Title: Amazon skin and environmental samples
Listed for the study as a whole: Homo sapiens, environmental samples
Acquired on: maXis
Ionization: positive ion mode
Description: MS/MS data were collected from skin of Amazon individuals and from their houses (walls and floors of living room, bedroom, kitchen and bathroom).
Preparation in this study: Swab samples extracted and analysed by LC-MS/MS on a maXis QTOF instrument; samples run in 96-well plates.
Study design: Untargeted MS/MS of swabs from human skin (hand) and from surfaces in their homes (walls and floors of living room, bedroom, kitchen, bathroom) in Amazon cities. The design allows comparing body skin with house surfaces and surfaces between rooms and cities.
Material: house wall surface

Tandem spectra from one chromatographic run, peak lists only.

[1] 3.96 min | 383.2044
383.205:999 381.185:920 381.227:673 365.196:444 111.078:438 207.097:418 285.206:398 366.228:375 292.158:346 175.118:340 165.094:323 365.226:307 177.094:294 123.039:287 119.087:284 367.271:284 295.156:274 252.133:271

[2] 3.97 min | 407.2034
407.203:999 251.125:384 405.188:238 405.224:166 389.201:152 389.228:139 209.154:106 155.110:102 392.218:100 389.217:97 252.131:93 333.199:93 373.188:92 221.156:89 237.120:89 294.134:86 339.197:85 290.187:84

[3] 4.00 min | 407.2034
407.204:999 405.189:238 251.124:229 405.220:178 161.095:152 205.122:150 233.113:150 291.156:132 125.095:121 293.133:115 276.200:106 209.079:100 249.110:100 161.030:99 227.128:98 389.191:96 216.114:95 294.183:93

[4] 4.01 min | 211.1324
211.135:999 193.123:801 133.101:772 175.149:758 99.043:753 93.067:724 135.115:642 193.160:627 164.117:574 151.110:550 119.085:420 95.081:396 107.089:372 152.119:357 208.129:348 108.093:338 109.100:338 121.098:338

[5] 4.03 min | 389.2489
389.250:999 139.108:110 245.138:107 227.131:102 373.185:97 387.232:96 149.098:89 369.131:84 247.165:83 272.199:81 387.141:81 211.128:80 123.077:80 317.206:80 205.130:77 167.067:76 311.227:70 219.094:69

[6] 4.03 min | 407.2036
407.201:999 251.124:325 205.098:195 405.187:190 389.181:184 405.226:164 147.083:131 137.094:117 293.135:117 213.077:116 387.190:116 207.143:113 237.148:113 213.113:111 249.115:111 285.159:111 143.091:107 225.110:106

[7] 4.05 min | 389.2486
389.248:999 351.123:185 387.232:182 205.130:104 109.062:102 373.177:96 139.090:94 177.051:93 305.083:90 195.066:85 333.169:85 155.112:83 189.066:83 302.704:81 294.173:78 131.087:75 293.202:74 387.137:73

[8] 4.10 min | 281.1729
281.169:999 149.024:559 279.139:529 245.149:504 155.104:483 134.062:402 263.162:398 211.074:390 137.136:326 180.144:318 211.099:318 264.049:309 99.079:305 127.109:288 179.073:284 246.201:284 265.245:284 197.054:279

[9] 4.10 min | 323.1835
323.182:999 321.161:448 239.131:278 161.091:264 217.115:247 289.183:245 125.099:243 307.194:234 179.104:223 305.173:203 276.983:186 303.198:175 247.088:170 195.098:162 176.082:155 115.075:153 121.066:151 93.069:149

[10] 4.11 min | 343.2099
189.123:999 209.157:966 343.208:950 139.073:884 326.162:827 311.219:802 341.189:794 155.101:720 309.202:712 169.122:688 199.123:647 195.138:622 207.143:614 173.103:606 310.214:606 334.159:606 143.044:598 250.195:590

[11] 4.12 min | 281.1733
281.172:999 177.094:652 195.102:604 263.157:553 185.134:527 221.156:484 149.094:467 247.245:356 262.220:343 186.089:339 100.078:330 95.049:321 155.107:317 134.098:309 175.091:309 131.084:304 206.094:296 225.094:291

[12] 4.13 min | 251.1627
251.161:999 217.160:313 165.089:287 155.106:256 209.113:225 235.133:223 97.064:212 215.189:199 210.127:194 153.134:189 82.023:179 235.096:168 235.167:168 149.058:166 193.119:166 227.144:163 107.085:160 143.054:160

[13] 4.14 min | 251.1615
251.162:999 109.100:228 175.112:180 233.151:157 155.108:143 121.100:140 234.148:121 147.115:117 137.103:111 165.092:110 127.036:108 143.099:101 174.132:98 203.055:98 207.052:98 133.101:94 215.148:94 127.119:92

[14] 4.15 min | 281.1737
281.175:999 245.153:516 127.112:435 265.140:435 155.105:432 263.166:375 207.140:309 245.112:297 191.127:237 116.079:234 121.102:216 261.104:216 245.194:213 222.126:210 237.086:204 189.085:201 120.080:198 206.117:195

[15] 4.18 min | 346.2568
311.221:999 125.094:940 249.188:752 293.212:702 287.202:679 95.084:635 99.043:513 251.130:504 211.168:495 155.104:486 193.163:472 313.178:472 312.230:468 127.107:446 169.121:432 191.110:423 331.193:410 119.084:400

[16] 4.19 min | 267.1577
267.155:999 209.118:436 249.146:273 196.081:197 121.098:195 231.136:193 95.084:179 93.071:152 194.137:152 127.110:150 111.081:148 233.157:148 147.119:146 108.043:140 223.190:136 122.071:134 113.132:130 167.043:130

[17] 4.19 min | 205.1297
205.130:999 178.117:424 153.124:215 169.124:212 192.079:212 123.083:209 163.079:200 177.054:189 187.113:160 148.098:157 187.132:151 193.094:151 95.051:148 189.126:145 120.080:139 121.100:128 165.084:125 143.080:122

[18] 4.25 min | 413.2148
413.216:999 183.100:321 143.105:317 411.194:236 99.043:218 111.079:203 139.108:193 377.233:193 147.114:191 209.116:165 270.170:162 379.249:162 397.229:162 105.067:158 167.104:158 393.219:158 411.248:158 119.085:155

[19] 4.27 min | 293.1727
293.173:999 135.048:339 291.183:265 99.039:205 199.164:188 189.093:182 209.115:182 102.087:169 201.168:161 212.074:159 225.043:159 175.116:157 159.116:155 121.102:150 149.100:150 149.134:150 166.074:150 197.104:150

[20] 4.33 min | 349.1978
349.197:999 333.202:86 347.184:74 123.079:58 195.105:52 175.072:46 139.110:45 95.084:45 149.131:42 159.106:40 149.094:40 263.136:38 331.201:37 209.119:37 291.197:35 183.103:33 101.060:32 261.146:32

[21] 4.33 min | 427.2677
427.270:999 175.132:771 109.064:756 211.128:710 425.315:644 179.108:614 95.051:593 99.081:593 167.107:588 409.270:583 185.084:578 175.076:573 391.206:558 375.251:553 223.136:548 409.221:497 275.124:487 425.257:482

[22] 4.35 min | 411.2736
125.096:999 143.104:839 409.219:817 395.240:622 163.110:604 183.101:599 195.106:586 237.155:559 393.228:519 175.114:506 231.135:502 209.117:497 145.101:488 227.132:470 211.108:461 105.066:457 316.114:422 409.255:422

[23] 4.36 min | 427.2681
425.250:999 425.299:967 209.120:928 118.094:851 147.115:797 183.098:797 99.044:781 117.091:764 111.081:688 395.240:661 375.248:655 175.110:617 171.116:611 143.106:595 125.095:563 193.121:563 393.258:563 181.121:546

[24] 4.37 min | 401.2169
401.214:999 171.099:444 125.098:377 399.312:328 385.219:275 299.172:224 109.065:216 141.089:209 399.195:196 181.052:189 215.113:184 179.110:165 227.130:165 157.095:163 228.122:161 367.259:151 383.251:151 153.092:148

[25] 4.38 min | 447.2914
447.292:999 133.064:99 227.126:91 411.273:90 429.240:86 249.143:83 275.126:78 413.229:77 349.182:75 127.112:72 375.255:72 445.263:72 101.060:69 169.124:66 429.273:65 245.143:64 428.179:62 377.225:61

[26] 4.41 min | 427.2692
117.090:999 211.093:737 233.172:709 425.240:690 151.111:671 167.108:604 99.043:590 293.219:580 153.094:571 425.233:571 425.319:561 217.153:552 395.264:528 179.107:523 413.252:513 165.130:490 377.267:485 411.195:476

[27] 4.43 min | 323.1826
323.182:999 305.226:312 321.196:280 93.069:261 135.116:253 217.162:253 137.096:244 221.115:236 304.169:222 147.077:219 197.132:195 306.235:188 151.079:180 289.177:178 233.152:175 245.123:175 119.084:173 217.100:173

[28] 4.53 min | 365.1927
365.190:999 135.079:437 363.211:408 363.177:392 195.119:366 349.208:297 165.059:294 221.116:294 166.095:268 207.094:264 279.098:255 340.118:248 363.312:248 201.076:238 259.180:235 197.132:232 85.063:228 103.051:222

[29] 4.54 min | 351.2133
351.213:999 349.196:373 195.124:272 333.269:217 239.125:186 333.204:180 179.102:169 333.171:156 198.127:142 349.251:139 89.055:133 213.100:133 203.097:130 335.273:130 205.108:128 277.221:128 180.141:127 121.100:123

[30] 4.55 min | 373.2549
373.254:999 371.240:407 371.186:180 99.080:151 149.094:141 357.197:141 357.242:133 183.140:124 227.135:124 337.204:121 275.130:115 276.189:115 282.022:115 292.127:110 192.140:109 175.110:104 356.167:103 227.174:101

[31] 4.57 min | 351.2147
351.212:999 349.199:409 333.209:249 99.043:221 349.155:200 167.103:174 209.115:169 166.102:149 335.280:147 107.082:139 159.081:137 307.217:137 278.195:134 297.181:127 166.072:125 153.129:123 248.139:122 339.101:122

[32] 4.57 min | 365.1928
365.195:999 363.211:597 349.203:462 211.134:245 135.076:229 225.123:226 177.087:215 349.246:197 223.097:192 123.042:187 363.245:185 155.109:178 165.130:178 329.201:176 345.236:176 237.164:171 279.155:171 167.106:169

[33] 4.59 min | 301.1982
301.197:999 95.084:88 299.188:65 242.169:62 107.052:60 84.054:59 284.198:59 285.175:58 270.143:55 283.193:55 137.096:54 99.084:53 265.138:52 299.227:52 171.105:51 210.155:51 216.117:51 176.098:50

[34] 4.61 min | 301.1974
301.199:999 267.194:76 241.087:65 258.258:65 185.144:63 173.137:62 95.090:60 145.092:58 133.064:57 265.177:57 141.094:56 261.088:55 262.039:55 107.088:54 216.120:54 234.110:52 153.087:51 170.085:50

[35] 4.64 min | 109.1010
109.100:999 99.009:121 78.001:119

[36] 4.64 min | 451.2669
415.232:999 451.265:752 227.127:596 449.250:435 245.139:341 416.236:295 171.101:285 189.113:265 246.142:226 433.252:188 125.094:187 397.218:173 193.130:135 137.094:125 333.162:124 291.153:122 172.109:118 249.144:118

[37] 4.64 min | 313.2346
313.236:999 125.096:229 297.211:174 275.200:135 193.155:130 235.167:125 277.217:124 295.186:122 311.223:122 166.123:113 93.067:109 111.046:109 79.055:107 295.141:106 172.111:103 296.144:102 236.101:99 155.104:98

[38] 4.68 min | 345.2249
345.225:999 311.219:76 310.211:73 327.174:62 291.198:58 285.166:58 327.240:56 114.094:56 141.092:54 271.095:54 204.081:54 119.087:52 126.104:52 183.109:52 244.140:51 288.131:51 167.114:51 131.086:50

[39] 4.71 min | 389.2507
389.252:999 275.146:88 93.069:84 387.290:83 387.217:66 306.159:63 190.123:61 273.184:61 233.111:58 107.086:56 149.021:55 249.146:54 191.075:53 125.096:51 149.098:50 180.069:50 101.057:50 173.087:49

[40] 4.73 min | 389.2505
389.250:999 125.100:92 127.074:76 283.270:55 95.050:54 189.113:53 277.165:52 281.691:51 211.134:50 224.140:49 387.215:48 121.066:47 111.120:46 369.220:46 159.078:45 310.148:44 358.662:44 373.288:44

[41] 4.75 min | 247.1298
247.130:999 97.099:95 202.127:83 207.100:83 143.090:80 193.050:73 112.077:72 164.107:70 172.097:68 205.128:67 114.104:66 173.082:66 177.115:66 221.150:65 121.065:63 153.095:63 163.133:63 191.105:62

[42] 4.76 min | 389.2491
389.248:999 387.175:350 353.232:244 123.081:219 219.162:195 387.230:193 371.250:186 182.092:184 149.026:180 334.206:171 348.153:171 157.098:161 260.173:159 189.161:154 217.118:154 132.050:152 153.092:148 291.139:148

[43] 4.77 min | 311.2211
293.212:999 277.217:827 275.162:718 277.181:650 127.108:614 309.164:603 294.211:583 143.103:557 161.094:557 95.086:552 135.079:552 309.197:552 295.228:546 275.198:541 311.217:536 139.110:510 171.100:510 179.121:473

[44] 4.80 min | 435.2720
435.271:999 433.263:256 433.229:164 227.129:139 125.098:116 416.235:69 415.235:66 251.124:63 277.138:59 419.284:59 228.138:58 206.123:53 397.256:53 265.181:49 352.169:49 201.164:47 383.252:47 279.178:45

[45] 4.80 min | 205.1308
205.129:999 178.119:141 147.120:139 184.091:139 165.125:134 193.075:130 149.104:128 144.055:126 86.097:124 193.098:124 203.109:124 197.133:122 147.077:115 181.055:113 194.110:113 101.057:111 145.099:109 179.121:105

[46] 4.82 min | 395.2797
377.271:999 393.226:984 395.274:765 378.270:646 189.127:606 183.104:581 107.082:577 125.096:552 177.094:552 207.063:547 378.322:477 379.242:472 359.255:462 273.286:457 133.091:452 193.161:452 279.165:452 359.216:452

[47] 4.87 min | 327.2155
327.213:999 293.211:496 263.200:471 143.111:460 240.137:417 309.207:406 125.096:402 311.228:377 290.180:374 209.118:363 179.103:356 121.100:352 99.078:349 111.077:345 311.191:341 291.192:327 171.103:320 310.210:313

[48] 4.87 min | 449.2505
449.249:999 429.246:829 447.235:529 133.063:396 245.140:346 193.119:342 227.124:332 241.142:254 391.209:228 411.236:207 125.096:189 431.247:189 242.150:187 189.112:175 171.105:172 259.153:166 105.072:159 430.254:153

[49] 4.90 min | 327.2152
291.196:999 163.075:818 205.120:806 327.212:759 309.207:742 107.087:695 167.106:648 311.179:608 99.045:602 193.119:538 307.189:532 308.194:479 121.100:456 207.175:450 83.046:438 242.120:438 202.110:432 238.176:432

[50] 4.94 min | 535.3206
535.322:999 533.307:737 533.271:535 419.240:352 477.278:346 171.101:207 515.294:196 267.150:192 387.235:186 227.127:185 184.074:178 215.139:143 391.218:137 91.053:135 497.269:132 139.075:130 203.090:129 193.089:127

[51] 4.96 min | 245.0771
245.077:999 209.154:218 227.149:197 153.090:166 166.095:166 208.143:158 141.127:151 139.082:149 93.071:141 203.066:138 243.089:136 195.136:134 222.097:132 142.121:128 160.128:128 229.161:125 235.118:125 192.005:123

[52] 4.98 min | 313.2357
313.233:999 189.116:297 295.189:293 93.069:248 155.104:224 181.121:207 101.065:205 153.086:203 123.114:199 191.102:197 295.225:197 291.171:191 285.133:178 96.086:170 217.196:164 294.214:162 197.138:150 283.162:148

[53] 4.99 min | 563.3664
563.372:999 213.111:340 561.339:338 371.150:149 387.202:122 543.269:109 373.184:103 560.334:84 385.304:76 381.190:74 561.429:74 261.154:73 544.271:73 171.104:71 227.128:71 447.277:68 403.224:67 505.324:64

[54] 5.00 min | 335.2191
335.219:999 333.199:123 153.090:102 89.061:97 113.096:96 195.122:81 123.042:79 317.204:73 125.097:63 84.080:61 219.133:58 316.126:57 125.061:56 151.096:56 133.086:55 137.097:55 230.073:54 303.133:54

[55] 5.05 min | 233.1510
233.152:999 172.094:236 164.034:140 127.043:131 185.047:109 173.104:108 156.141:104 191.105:102 103.033:101 214.094:96 221.100:96 175.148:95 97.103:92 174.067:89 173.169:88 190.109:88 212.112:86 217.121:86

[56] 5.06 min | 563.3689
563.368:999 561.338:430 227.127:281 245.134:114 545.341:111 371.150:109 447.265:101 331.189:98 405.223:96 543.280:95 345.203:95 397.219:93 139.073:91 213.112:90 373.189:89 269.148:87 329.181:87 415.232:85

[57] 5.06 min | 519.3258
519.328:999 517.308:348 360.307:228 501.321:101 277.169:100 502.315:86 143.104:82 335.187:80 143.087:77 263.154:77 311.177:75 323.184:74 404.209:73 243.179:72 445.220:70 208.109:66 351.219:64 247.145:62

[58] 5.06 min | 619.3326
227.129:999 617.363:514 411.202:432 619.333:331 415.230:321 429.211:309 583.306:267 171.101:258 417.265:247 167.071:231 245.138:228 581.296:205 335.221:200 267.094:186 430.212:186 125.095:175 601.367:175 431.229:172

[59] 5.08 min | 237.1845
237.181:999 155.105:349 151.111:314 127.109:295 95.086:284 119.091:202 85.102:199 201.161:199 219.175:197 83.084:188 223.753:186 81.070:183 123.121:183 114.090:175 137.092:172 226.103:169 179.089:166 215.104:166

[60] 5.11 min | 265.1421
265.140:999 249.151:296 205.120:257 135.079:177 165.092:177 249.182:159 137.094:150 109.065:141 160.123:139 241.122:137 253.154:134 163.126:126 229.160:125 247.145:125 149.097:123 95.086:121 211.128:119 234.131:119

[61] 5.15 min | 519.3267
519.327:999 517.312:289 501.322:133 419.235:126 261.149:117 391.203:117 455.283:106 481.294:99 159.116:95 402.235:91 167.106:91 360.315:87 324.143:86 139.075:85 377.191:84 125.099:83 337.222:82 342.300:82

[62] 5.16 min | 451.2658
451.265:999 449.246:341 147.077:155 209.148:137 149.094:131 267.153:127 293.175:126 183.102:123 305.166:122 127.115:117 435.234:117 263.159:116 293.206:113 315.161:113 289.239:109 251.125:106 267.211:104 415.342:102

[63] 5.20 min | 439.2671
439.269:999 437.277:629 93.067:496 125.058:448 171.104:444 179.105:421 234.161:381 270.144:366 189.090:346 419.245:338 285.132:334 131.082:319 428.763:315 220.172:311 234.102:303 265.150:303 341.129:303 105.088:299

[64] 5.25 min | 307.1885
307.188:999 289.181:488 291.195:405 139.114:375 109.100:352 169.049:325 107.083:288 167.071:288 89.061:284 151.098:276 190.166:272 305.132:265 289.144:261 217.163:254 83.047:250 161.128:250 231.087:250 85.065:246

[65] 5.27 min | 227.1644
209.154:999 123.117:666 123.080:659 127.111:659 227.167:624 191.145:611 211.127:569 95.051:548 167.104:493 127.075:486 79.056:458 194.088:458 149.132:444 165.166:416 132.046:402 151.072:395 186.090:389 155.069:381

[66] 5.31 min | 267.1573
267.156:999 249.146:214 127.075:143 105.070:113 137.099:95 210.127:89 149.104:85 152.103:84 221.156:80 155.139:79 164.105:79 145.099:78 151.111:76 162.104:76 249.221:76 99.082:75 93.067:74 121.104:74

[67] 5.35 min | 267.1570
267.157:999 251.200:263 249.147:248 233.189:158 209.118:151 191.105:139 123.115:131 207.135:114 234.938:114 185.132:113 155.035:110 151.111:107 167.088:107 166.072:103 258.143:102 224.146:95 95.052:94 99.080:94

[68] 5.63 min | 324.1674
161.059:999 151.075:826 107.051:751 176.083:751 201.087:618 273.178:603 123.086:594 285.271:594 121.066:559 324.163:554 229.131:495 203.109:470 265.217:435 261.898:415 185.096:395 191.157:395 267.042:395 191.150:351

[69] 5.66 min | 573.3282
555.313:999 385.224:769 227.127:580 171.100:453 125.095:367 245.137:365 397.224:365 189.110:315 228.130:306 383.211:297 556.315:285 557.327:280 573.336:264 111.078:241 401.214:241 571.366:241 570.349:233 415.225:230

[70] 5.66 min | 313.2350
313.237:999 279.231:505 295.227:374 95.087:363 277.211:337 127.111:300 109.099:285 170.113:279 141.126:267 296.226:257 119.082:253 155.108:250 173.118:248 131.084:215 151.107:213 142.129:180 151.078:180 153.130:178

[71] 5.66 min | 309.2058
291.195:999 309.202:999 273.182:609 99.080:588 293.214:550 119.084:504 195.136:483 109.101:479 95.086:470 91.053:466 127.111:462 155.105:428 292.198:420 219.173:382 107.086:365 160.115:348 152.041:344 183.107:344

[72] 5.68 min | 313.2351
313.232:999 294.216:377 277.217:339 171.116:218 173.119:208 279.234:187 295.228:187 156.108:183 249.226:179 118.073:173 151.148:169 137.097:164 278.220:154 311.218:152 151.111:148 194.126:146 99.049:142 107.085:140

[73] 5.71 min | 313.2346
313.233:999 295.230:364 149.058:346 105.037:308 155.106:246 293.209:207 111.113:204 121.101:204 150.063:173 279.233:171 127.115:166 283.111:164 95.084:160 278.213:160 153.089:156 297.143:149 106.068:144 153.164:142

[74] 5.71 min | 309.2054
293.207:999 291.193:920 163.071:888 307.185:856 309.201:783 165.088:771 222.086:731 223.093:679 273.186:588 247.204:581 177.089:561 109.067:555 265.210:509 188.116:496 240.134:496 159.086:483 237.189:483 151.080:477
